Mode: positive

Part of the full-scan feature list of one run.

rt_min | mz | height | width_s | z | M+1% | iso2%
4.15 | 133.085 | 2.8e4 | 7 | - | - | -
4.15 | 914.061 | 2.5e4 | 1 | - | - | -
4.15 | 526.031 | 2.3e4 | 1 | - | - | -
4.15 | 726.855 | 2.2e4 | 2 | - | - | -
4.16 | 620.707 | 5.7e4 | 2 | 3 | 112 | -
4.16 | 914.569 | 5.2e4 | 2 | - | - | -
4.16 | 615.384 | 5.2e4 | 2 | - | - | -
4.16 | 903.314 | 5.0e4 | 2 | 2 | 65 | -
4.16 | 915.557 | 4.5e4 | 2 | - | - | -
4.16 | 604.200 | 4.3e4 | 2 | - | - | -
4.16 | 915.806 | 4.0e4 | 2 | - | - | -
4.16 | 914.816 | 3.6e4 | 2 | - | - | -
4.16 | 614.201 | 3.6e4 | 2 | - | - | -
4.16 | 626.713 | 3.5e4 | 2 | 2 | 103 | -
4.16 | 618.357 | 3.4e4 | 2 | 2 | 72 | -
4.16 | 615.202 | 3.4e4 | 1 | - | - | -
4.16 | 736.844 | 3.3e4 | 2 | - | - | -
4.16 | 726.051 | 3.3e4 | 2 | - | - | -
4.16 | 604.369 | 3.3e4 | 2 | - | - | -
4.16 | 734.860 | 3.3e4 | 2 | - | - | -
4.16 | 621.358 | 3.0e4 | 2 | - | - | -
4.16 | 538.328 | 2.8e4 | 7 | - | - | -
4.16 | 619.860 | 2.7e4 | 2 | 2 | 122 | -
4.16 | 620.563 | 2.2e4 | 2 | - | - | -
4.16 | 287.177 | 2.0e4 | 3 | - | - | -
4.16 | 620.877 | 5.8e4 | 2 | 3 | 92 | -
4.16 | 745.851 | 5.4e4 | 2 | - | - | -
4.16 | 744.270 | 5.2e4 | 1 | - | - | -
4.16 | 745.260 | 5.0e4 | 2 | 1 | 63 | -
4.16 | 634.890 | 5.0e4 | 3 | - | - | -
4.16 | 619.208 | 4.6e4 | 2 | - | - | -
4.16 | 613.204 | 4.5e4 | 3 | 3 | 146 | -
4.16 | 538.612 | 4.4e4 | 2 | - | - | -
4.16 | 537.900 | 4.3e4 | 1 | - | - | -
4.16 | 925.572 | 4.1e4 | 2 | - | - | -
4.16 | 544.334 | 4.1e4 | 2 | - | - | -
4.16 | 627.389 | 4.1e4 | 2 | 3 | 127 | -
4.16 | 926.810 | 3.8e4 | 2 | - | - | -
4.16 | 543.769 | 3.6e4 | 1 | - | - | -
4.16 | 752.467 | 3.5e4 | 2 | - | - | -
4.16 | 614.558 | 3.3e4 | 2 | - | - | -
4.16 | 743.663 | 3.2e4 | 2 | - | - | -
4.16 | 627.863 | 3.1e4 | 2 | - | - | -
4.16 | 745.653 | 3.1e4 | 1 | - | - | -
4.16 | 626.362 | 3.1e4 | 1 | - | - | -
4.16 | 534.764 | 3.0e4 | 2 | - | - | -
4.16 | 745.460 | 2.9e4 | 1 | - | - | -
4.16 | 538.465 | 2.9e4 | 1 | - | - | -
4.16 | 758.464 | 2.8e4 | 2 | - | - | -
4.16 | 628.863 | 2.8e4 | 1 | - | - | -
4.16 | 541.615 | 2.8e4 | 2 | - | - | -
4.16 | 537.334 | 2.7e4 | 1 | - | - | -
4.16 | 634.218 | 2.5e4 | 2 | - | - | -
4.16 | 755.440 | 2.2e4 | 1 | - | - | -
4.16 | 309.189 | 2.2e4 | 5 | - | - | -
4.17 | 630.074 | 6.1e4 | 2 | 2 | 125 | -
4.17 | 634.728 | 5.9e4 | 2 | - | - | -
4.17 | 746.057 | 5.8e4 | 2 | - | - | -
4.17 | 549.923 | 5.3e4 | 2 | - | - | -
4.17 | 627.568 | 5.2e4 | 1 | - | - | -
4.17 | 544.189 | 4.8e4 | 2 | - | - | -
4.17 | 543.483 | 4.8e4 | 2 | - | - | -
4.17 | 754.061 | 4.7e4 | 2 | - | - | -
4.17 | 754.655 | 4.5e4 | 2 | - | - | -
4.17 | 753.071 | 4.3e4 | 2 | - | - | -
4.17 | 761.878 | 4.3e4 | 2 | - | - | -
4.17 | 550.767 | 4.2e4 | 2 | - | - | -
4.17 | 925.318 | 4.1e4 | 2 | 2 | 81 | -
4.17 | 947.584 | 4.0e4 | 2 | - | - | -
4.17 | 550.337 | 4.0e4 | 2 | - | - | -
4.17 | 543.626 | 4.0e4 | 2 | - | - | -
4.17 | 623.388 | 3.8e4 | 1 | - | - | -
4.17 | 937.821 | 3.8e4 | 1 | - | - | -
4.17 | 936.328 | 3.8e4 | 2 | 2 | 78 | -
4.17 | 936.578 | 3.8e4 | 2 | - | - | -
4.17 | 625.710 | 3.7e4 | 2 | - | - | -
4.17 | 544.048 | 3.6e4 | 2 | - | - | -
4.17 | 537.755 | 3.5e4 | 2 | - | - | -
4.17 | 547.478 | 3.4e4 | 2 | - | - | -
4.17 | 243.152 | 3.3e4 | 3 | - | - | -
4.17 | 537.190 | 3.0e4 | 2 | - | - | -
4.17 | 550.070 | 2.9e4 | 2 | - | - | -
4.17 | 544.477 | 2.9e4 | 2 | - | - | -
4.17 | 542.921 | 2.2e4 | 2 | - | - | -
4.17 | 948.326 | 2.1e4 | 1 | - | - | -
4.17 | 744.470 | 2.1e4 | 1 | - | - | -
4.17 | 550.624 | 6.1e4 | 2 | - | - | -
4.17 | 753.859 | 6.0e4 | 3 | 1 | 64 | -
4.17 | 761.473 | 5.6e4 | 2 | - | - | -
4.17 | 550.481 | 5.3e4 | 2 | - | - | -
4.17 | 635.557 | 5.3e4 | 2 | - | - | -
4.17 | 642.228 | 5.3e4 | 3 | 2 | 88 | -
4.17 | 753.463 | 5.0e4 | 3 | - | - | -
4.17 | 556.623 | 4.8e4 | 2 | - | - | -
4.17 | 642.078 | 4.7e4 | 2 | - | - | -
4.17 | 629.217 | 4.5e4 | 2 | - | - | -
4.17 | 637.399 | 4.4e4 | 2 | 2 | 104 | -
4.17 | 762.866 | 4.2e4 | 1 | - | - | -
4.17 | 762.264 | 4.0e4 | 2 | - | - | -
4.17 | 635.214 | 3.9e4 | 1 | - | - | -
4.17 | 551.335 | 3.6e4 | 1 | - | - | -
4.17 | 947.337 | 3.6e4 | 2 | - | - | -
4.17 | 643.057 | 3.4e4 | 1 | - | - | -
4.17 | 544.763 | 3.3e4 | 2 | - | - | -
4.17 | 948.575 | 3.3e4 | 2 | - | - | -
4.17 | 636.224 | 3.0e4 | 1 | 2 | 104 | -
4.17 | 199.126 | 2.3e4 | 7 | - | - | -
4.17 | 643.370 | 2.0e4 | 1 | - | - | -
4.18 | 771.275 | 5.8e4 | 2 | - | - | -
4.18 | 644.738 | 5.7e4 | 2 | 3 | 188 | -
4.18 | 771.470 | 5.6e4 | 2 | 1 | 58 | -
4.18 | 770.282 | 5.3e4 | 2 | - | - | -
4.18 | 556.207 | 4.9e4 | 2 | - | - | -
4.18 | 770.482 | 4.8e4 | 2 | - | - | -
4.18 | 643.719 | 4.6e4 | 2 | - | - | -
4.18 | 553.776 | 4.6e4 | 2 | - | - | -
4.18 | 557.617 | 4.5e4 | 2 | - | - | -
4.18 | 647.222 | 4.4e4 | 2 | - | - | -
4.18 | 560.624 | 4.4e4 | 1 | - | - | -
4.18 | 650.234 | 4.3e4 | 3 | 1 | 59 | -
4.18 | 771.673 | 4.2e4 | 1 | - | - | -
4.18 | 553.625 | 4.1e4 | 2 | - | - | -
4.18 | 770.682 | 4.0e4 | 2 | - | - | -
4.18 | 958.588 | 4.0e4 | 2 | 1 | 86 | -
4.18 | 779.282 | 4.0e4 | 2 | - | - | -
4.18 | 647.378 | 3.7e4 | 2 | - | - | -
4.18 | 958.343 | 3.5e4 | 1 | - | - | -
4.18 | 771.074 | 3.4e4 | 2 | - | - | -
4.18 | 556.351 | 3.3e4 | 2 | - | - | -
4.18 | 649.234 | 3.3e4 | 1 | 2 | 116 | -
4.18 | 549.625 | 3.3e4 | 2 | - | - | -
4.18 | 649.399 | 3.2e4 | 2 | 3 | 118 | -
4.18 | 781.067 | 3.2e4 | 2 | - | - | -
4.18 | 654.881 | 3.0e4 | 2 | - | - | -
4.18 | 650.380 | 2.9e4 | 2 | - | - | -
4.18 | 648.376 | 2.7e4 | 3 | - | - | -
4.18 | 959.831 | 2.6e4 | 2 | - | - | -
4.18 | 636.574 | 2.6e4 | 1 | - | - | -
4.18 | 553.928 | 2.5e4 | 2 | - | - | -
4.18 | 558.322 | 2.5e4 | 2 | - | - | -
4.18 | 960.077 | 2.4e4 | 1 | - | - | -
4.18 | 565.780 | 2.4e4 | 2 | - | - | -
4.18 | 639.870 | 2.2e4 | 1 | - | - | -
4.18 | 562.494 | 6.0e4 | 2 | - | - | -
4.18 | 557.482 | 5.8e4 | 2 | - | - | -
4.18 | 563.062 | 5.8e4 | 2 | - | - | -
4.18 | 562.916 | 5.3e4 | 2 | - | - | -
4.18 | 569.635 | 5.3e4 | 2 | - | - | -
4.18 | 657.738 | 5.1e4 | 2 | 1 | 41 | -
4.18 | 780.278 | 5.1e4 | 2 | - | - | -
4.18 | 567.935 | 4.9e4 | 2 | - | - | -
4.18 | 780.077 | 4.8e4 | 2 | - | - | -
4.18 | 568.502 | 4.8e4 | 2 | - | - | -
4.18 | 562.635 | 4.6e4 | 3 | - | - | -
4.18 | 779.085 | 4.4e4 | 2 | - | - | -
4.18 | 561.789 | 4.2e4 | 2 | - | - | -
4.18 | 563.344 | 4.1e4 | 2 | - | - | -
4.18 | 563.916 | 4.0e4 | 2 | - | - | -
4.18 | 652.083 | 4.0e4 | 2 | 3 | 170 | -
4.18 | 780.478 | 4.0e4 | 2 | - | - | -
4.18 | 559.774 | 4.0e4 | 1 | - | - | -
4.18 | 654.728 | 3.9e4 | 2 | - | - | -
4.18 | 642.897 | 3.8e4 | 2 | - | - | -
4.18 | 566.203 | 3.8e4 | 3 | - | - | -
4.18 | 562.780 | 3.8e4 | 2 | - | - | -
4.18 | 788.091 | 3.7e4 | 2 | - | - | -
4.18 | 657.381 | 3.6e4 | 2 | - | - | -
4.18 | 560.773 | 3.6e4 | 1 | - | - | -
4.18 | 570.329 | 3.6e4 | 2 | - | - | -
4.18 | 969.597 | 3.6e4 | 2 | 1 | 91 | -
4.18 | 779.879 | 3.5e4 | 2 | - | - | -
4.18 | 969.348 | 3.5e4 | 2 | 2 | 80 | -
4.18 | 664.743 | 3.4e4 | 2 | 1 | 65 | -
4.18 | 980.605 | 3.3e4 | 2 | 1 | 72 | -
4.18 | 657.236 | 3.3e4 | 2 | - | - | -
4.18 | 565.629 | 3.3e4 | 2 | - | - | -
4.18 | 561.934 | 3.2e4 | 1 | - | - | -
4.18 | 560.056 | 3.1e4 | 2 | - | - | -
4.18 | 660.908 | 3.0e4 | 2 | - | - | -
4.18 | 569.918 | 3.0e4 | 2 | - | - | -
4.18 | 566.349 | 3.0e4 | 2 | - | - | -
4.18 | 789.287 | 2.9e4 | 2 | - | - | -
4.18 | 970.840 | 2.9e4 | 1 | - | - | -
4.18 | 658.383 | 2.7e4 | 2 | - | - | -
4.18 | 779.487 | 2.6e4 | 2 | - | - | -
4.18 | 564.475 | 2.5e4 | 2 | - | - | -
4.18 | 656.584 | 2.3e4 | 2 | 2 | 109 | -
4.18 | 661.885 | 2.2e4 | 1 | 2 | 95 | -
4.18 | 567.625 | 2.1e4 | 1 | - | - | -
4.18 | 570.475 | 1.8e4 | 1 | - | - | -
4.19 | 568.933 | 5.9e4 | 2 | - | - | -
4.19 | 652.742 | 5.1e4 | 2 | - | - | -
4.19 | 789.083 | 4.8e4 | 2 | - | - | -
4.19 | 563.770 | 4.7e4 | 3 | - | - | -
4.19 | 666.921 | 4.6e4 | 2 | - | - | -
4.19 | 659.914 | 4.4e4 | 2 | - | - | -
4.19 | 797.690 | 4.4e4 | 2 | - | - | -
4.19 | 788.881 | 4.4e4 | 2 | 1 | 65 | -
4.19 | 559.916 | 4.2e4 | 2 | - | - | -
4.19 | 569.206 | 3.9e4 | 2 | - | - | -
4.19 | 572.637 | 3.8e4 | 2 | - | - | -
4.19 | 569.782 | 3.7e4 | 2 | - | - | -
4.19 | 568.084 | 3.7e4 | 2 | - | - | -
4.19 | 570.201 | 3.4e4 | 2 | - | - | -
4.19 | 788.292 | 3.3e4 | 2 | - | - | -
4.19 | 568.229 | 3.3e4 | 1 | - | - | -
4.19 | 798.089 | 3.2e4 | 2 | - | - | -
4.19 | 668.908 | 3.2e4 | 2 | - | - | -
4.19 | 572.354 | 3.2e4 | 2 | - | - | -
4.19 | 571.785 | 3.1e4 | 2 | - | - | -
4.19 | 570.056 | 2.9e4 | 2 | - | - | -
4.19 | 659.412 | 2.9e4 | 2 | - | - | -
4.19 | 797.490 | 2.8e4 | 2 | - | - | -
4.19 | 790.077 | 2.8e4 | 1 | - | - | -
4.19 | 567.783 | 2.8e4 | 2 | - | - | -
4.19 | 655.733 | 2.8e4 | 2 | - | - | -
4.19 | 576.208 | 2.7e4 | 2 | - | - | -
4.19 | 574.368 | 2.7e4 | 2 | - | - | -
4.19 | 980.354 | 2.7e4 | 2 | 2 | 81 | -
4.19 | 579.632 | 2.6e4 | 2 | - | - | -
4.19 | 981.843 | 2.5e4 | 2 | - | - | -
4.19 | 671.752 | 2.5e4 | 2 | - | - | -
4.19 | 991.362 | 2.4e4 | 2 | 2 | 79 | -
4.19 | 578.486 | 2.3e4 | 2 | - | - | -
4.19 | 663.238 | 2.3e4 | 2 | - | - | -
4.19 | 992.853 | 2.3e4 | 2 | - | - | -
4.19 | 669.387 | 2.2e4 | 2 | - | - | -
4.19 | 579.331 | 2.1e4 | 2 | - | - | -
4.19 | 567.477 | 1.8e4 | 1 | - | - | -
4.19 | 575.070 | 5.7e4 | 2 | - | - | -
4.19 | 668.082 | 5.3e4 | 3 | 3 | 60 | -
4.19 | 581.507 | 5.2e4 | 2 | - | - | -
4.19 | 574.788 | 4.9e4 | 2 | - | - | -
4.19 | 674.427 | 4.8e4 | 2 | - | - | -
4.19 | 578.786 | 4.7e4 | 2 | - | - | -
4.19 | 674.256 | 4.6e4 | 2 | 3 | 87 | -
4.19 | 667.579 | 4.5e4 | 2 | 3 | 168 | -
4.19 | 675.913 | 4.4e4 | 2 | 3 | 75 | -
4.19 | 575.500 | 4.1e4 | 2 | - | - | -
4.19 | 582.637 | 4.0e4 | 2 | 1 | 48 | -
4.19 | 797.888 | 3.9e4 | 2 | - | - | -
4.19 | 576.483 | 3.8e4 | 3 | - | - | -
4.19 | 575.215 | 3.7e4 | 2 | - | - | -
4.19 | 582.216 | 3.7e4 | 2 | - | - | -
4.19 | 582.354 | 3.7e4 | 5 | - | - | -
4.19 | 796.895 | 3.6e4 | 2 | - | - | -
4.19 | 580.658 | 3.5e4 | 2 | - | - | -
4.19 | 805.706 | 3.5e4 | 2 | - | - | -
4.19 | 666.753 | 3.4e4 | 1 | 3 | 180 | -
4.19 | 576.629 | 3.4e4 | 2 | - | - | -
4.19 | 571.937 | 3.0e4 | 2 | - | - | -
4.19 | 796.694 | 3.0e4 | 2 | - | - | -
4.19 | 585.215 | 3.0e4 | 2 | - | - | -
4.19 | 578.635 | 3.0e4 | 2 | - | - | -
4.19 | 797.098 | 3.0e4 | 2 | - | - | -
4.19 | 582.484 | 2.8e4 | 2 | - | - | -
4.19 | 584.485 | 2.4e4 | 2 | - | - | -
4.19 | 576.066 | 2.4e4 | 2 | - | - | -
4.19 | 582.926 | 2.4e4 | 2 | - | - | -
4.19 | 578.089 | 2.3e4 | 2 | - | - | -
4.19 | 670.387 | 2.3e4 | 2 | - | - | -
4.19 | 678.918 | 2.3e4 | 2 | - | - | -
4.19 | 798.876 | 2.2e4 | 2 | - | - | -
4.19 | 584.795 | 2.0e4 | 2 | - | - | -
4.19 | 669.737 | 1.9e4 | 1 | - | - | -
4.20 | 581.363 | 5.9e4 | 2 | - | - | -
4.20 | 581.791 | 5.8e4 | 1 | - | - | -
4.20 | 588.220 | 5.8e4 | 2 | - | - | -
4.20 | 587.797 | 5.7e4 | 2 | - | - | -
4.20 | 581.220 | 5.3e4 | 2 | - | - | -
4.20 | 582.073 | 5.0e4 | 2 | - | - | -
4.20 | 682.425 | 4.9e4 | 2 | 3 | 97 | -
4.20 | 586.945 | 4.9e4 | 2 | - | - | -
4.20 | 683.249 | 4.8e4 | 2 | - | - | -
4.20 | 681.602 | 4.5e4 | 2 | 3 | 70 | -
4.20 | 588.504 | 4.3e4 | 2 | - | - | -
4.20 | 681.765 | 4.0e4 | 2 | 3 | 70 | -
4.20 | 674.919 | 3.9e4 | 2 | 3 | 169 | -
4.20 | 675.745 | 3.8e4 | 1 | 3 | 111 | -
4.20 | 587.365 | 3.7e4 | 2 | - | - | -
4.20 | 587.946 | 3.6e4 | 2 | - | - | -
4.20 | 806.703 | 3.5e4 | 2 | - | - | -
4.20 | 683.418 | 3.4e4 | 2 | - | - | -
4.20 | 587.094 | 3.4e4 | 2 | - | - | -
4.20 | 805.506 | 3.3e4 | 2 | - | - | -
4.20 | 815.503 | 3.2e4 | 2 | - | - | -
4.20 | 806.493 | 3.2e4 | 2 | - | - | -
4.20 | 580.804 | 3.1e4 | 2 | - | - | -
4.20 | 580.515 | 2.9e4 | 2 | - | - | -
4.20 | 815.301 | 2.9e4 | 2 | - | - | -
4.20 | 581.089 | 2.8e4 | 2 | - | - | -
4.20 | 585.073 | 2.7e4 | 2 | - | - | -
4.20 | 580.944 | 2.7e4 | 2 | - | - | -
4.20 | 676.736 | 2.3e4 | 2 | - | - | -
4.20 | 674.760 | 2.3e4 | 2 | - | - | -
4.20 | 814.307 | 2.1e4 | 2 | - | - | -
4.20 | 585.637 | 2.1e4 | 2 | - | - | -
4.20 | 601.347 | 2.0e4 | 2 | - | - | -
4.20 | 676.893 | 1.8e4 | 1 | - | - | -
4.20 | 583.485 | 1.8e4 | 2 | - | - | -
4.20 | 597.347 | 1.6e4 | 2 | - | - | -
4.20 | 587.649 | 5.5e4 | 2 | 1 | 56 | -
4.20 | 689.927 | 5.1e4 | 2 | - | - | -
4.20 | 689.759 | 5.0e4 | 2 | 2 | 47 | -
4.20 | 588.363 | 4.6e4 | 2 | - | - | -
4.20 | 586.799 | 4.3e4 | 2 | - | - | -
4.20 | 594.084 | 4.2e4 | 2 | - | - | -
4.20 | 593.652 | 3.9e4 | 2 | - | - | -
4.20 | 690.758 | 3.8e4 | 2 | 2 | 47 | -
4.20 | 593.099 | 3.6e4 | 2 | - | - | -
4.20 | 690.590 | 3.4e4 | 2 | - | - | -
4.20 | 588.927 | 3.4e4 | 2 | - | - | -
4.20 | 595.360 | 3.2e4 | 2 | - | - | -
4.20 | 590.796 | 3.0e4 | 2 | - | - | -
4.20 | 594.224 | 3.0e4 | 1 | - | - | -
4.20 | 588.079 | 2.9e4 | 2 | - | - | -
4.20 | 595.218 | 2.9e4 | 2 | - | - | -
4.20 | 824.302 | 2.7e4 | 2 | - | - | -
4.20 | 683.585 | 2.6e4 | 2 | - | - | -
4.20 | 696.436 | 2.6e4 | 2 | 3 | 69 | -
4.20 | 589.072 | 2.5e4 | 2 | - | - | -
4.20 | 824.103 | 2.4e4 | 2 | - | - | -
4.20 | 600.517 | 2.4e4 | 2 | - | - | -
4.20 | 824.502 | 2.3e4 | 2 | - | - | -
4.20 | 598.347 | 2.3e4 | 1 | - | - | -
4.20 | 592.949 | 2.2e4 | 2 | - | - | -
4.20 | 590.655 | 2.2e4 | 2 | - | - | -
4.20 | 604.349 | 2.2e4 | 2 | - | - | -
4.20 | 686.256 | 2.0e4 | 2 | - | - | -
4.20 | 823.110 | 2.0e4 | 2 | - | - | -
4.20 | 586.654 | 1.9e4 | 1 | - | - | -
4.20 | 603.499 | 1.9e4 | 2 | - | - | -
4.20 | 603.651 | 1.9e4 | 2 | - | - | -
4.20 | 597.951 | 1.8e4 | 2 | - | - | -
4.20 | 589.637 | 1.7e4 | 1 | - | - | -
4.21 | 600.229 | 4.9e4 | 2 | - | - | -
4.21 | 600.803 | 4.8e4 | 2 | - | - | -
4.21 | 607.229 | 4.6e4 | 2 | - | - | -
4.21 | 600.941 | 4.5e4 | 2 | - | - | -
4.21 | 697.266 | 4.3e4 | 2 | 2 | 61 | -
4.21 | 599.950 | 4.1e4 | 3 | - | - | -
4.21 | 600.372 | 3.7e4 | 2 | - | - | -
4.21 | 696.270 | 3.0e4 | 2 | 3 | 85 | -
4.21 | 606.807 | 3.0e4 | 2 | - | - | -
4.21 | 591.651 | 2.9e4 | 2 | - | - | -
4.21 | 601.498 | 2.8e4 | 1 | - | - | -
4.21 | 594.949 | 2.8e4 | 2 | - | - | -
4.21 | 593.247 | 2.7e4 | 2 | - | - | -
4.21 | 599.378 | 2.6e4 | 2 | - | - | -
4.21 | 606.231 | 2.6e4 | 3 | - | - | -
4.21 | 599.520 | 2.6e4 | 2 | - | - | -
4.21 | 703.616 | 2.6e4 | 2 | 2 | 60 | -
4.21 | 703.777 | 2.5e4 | 2 | - | - | -
4.21 | 688.931 | 2.5e4 | 2 | 3 | 103 | -
4.21 | 697.925 | 2.4e4 | 2 | 3 | 97 | -
4.21 | 823.311 | 2.4e4 | 2 | - | - | -
4.21 | 599.811 | 2.2e4 | 2 | - | - | -
4.21 | 841.912 | 2.1e4 | 2 | 1 | 58 | -
4.21 | 598.496 | 2.0e4 | 2 | - | - | -
4.21 | 832.910 | 2.0e4 | 2 | - | - | -
4.21 | 690.420 | 1.8e4 | 2 | - | - | -
4.21 | 688.764 | 1.8e4 | 2 | 3 | 197 | -
4.21 | 833.311 | 1.7e4 | 2 | - | - | -
4.21 | 595.076 | 1.7e4 | 2 | - | - | -
4.21 | 694.259 | 1.7e4 | 1 | - | - | -
4.21 | 610.650 | 1.6e4 | 2 | - | - | -
4.21 | 823.903 | 1.6e4 | 2 | - | - | -
4.21 | 602.348 | 1.5e4 | 2 | - | - | -
4.21 | 832.713 | 1.3e4 | 2 | - | - | -
4.21 | 612.809 | 4.9e4 | 2 | 1 | 52 | -
4.21 | 606.376 | 4.8e4 | 3 | - | - | -
4.21 | 606.665 | 4.6e4 | 2 | - | - | -
4.21 | 600.100 | 4.6e4 | 3 | - | - | -
4.21 | 606.523 | 4.4e4 | 2 | - | - | -
4.21 | 607.088 | 3.8e4 | 2 | - | - | -
4.21 | 697.098 | 3.8e4 | 2 | 3 | 83 | -
4.21 | 612.961 | 3.8e4 | 2 | - | - | -
4.21 | 613.376 | 3.8e4 | 2 | - | - | -
4.21 | 605.818 | 3.6e4 | 2 | - | - | -
4.21 | 613.661 | 3.5e4 | 2 | - | - | -
4.21 | 601.083 | 3.4e4 | 2 | - | - | -
4.21 | 704.430 | 3.1e4 | 2 | 3 | 97 | -
4.21 | 607.371 | 3.1e4 | 2 | - | - | -
4.21 | 605.667 | 3.1e4 | 2 | - | - | -
4.21 | 605.958 | 2.9e4 | 2 | - | - | -
4.21 | 611.959 | 2.8e4 | 2 | - | - | -
4.21 | 705.267 | 2.7e4 | 2 | - | - | -
4.21 | 607.654 | 2.5e4 | 2 | - | - | -
4.21 | 612.111 | 2.5e4 | 2 | - | - | -
4.21 | 698.088 | 2.4e4 | 2 | - | - | -
4.21 | 711.288 | 2.3e4 | 2 | 3 | 82 | -
4.21 | 705.428 | 2.2e4 | 2 | - | - | -
4.21 | 711.122 | 1.9e4 | 2 | 2 | 99 | -
4.21 | 601.795 | 1.9e4 | 2 | - | - | -
4.21 | 607.502 | 1.9e4 | 2 | - | - | -
4.21 | 606.108 | 1.8e4 | 2 | - | - | -
4.21 | 604.499 | 1.7e4 | 2 | - | - | -
4.21 | 710.944 | 1.7e4 | 1 | - | - | -
4.21 | 703.939 | 1.7e4 | 1 | 3 | 128 | -
4.21 | 615.811 | 1.6e4 | 2 | - | - | -
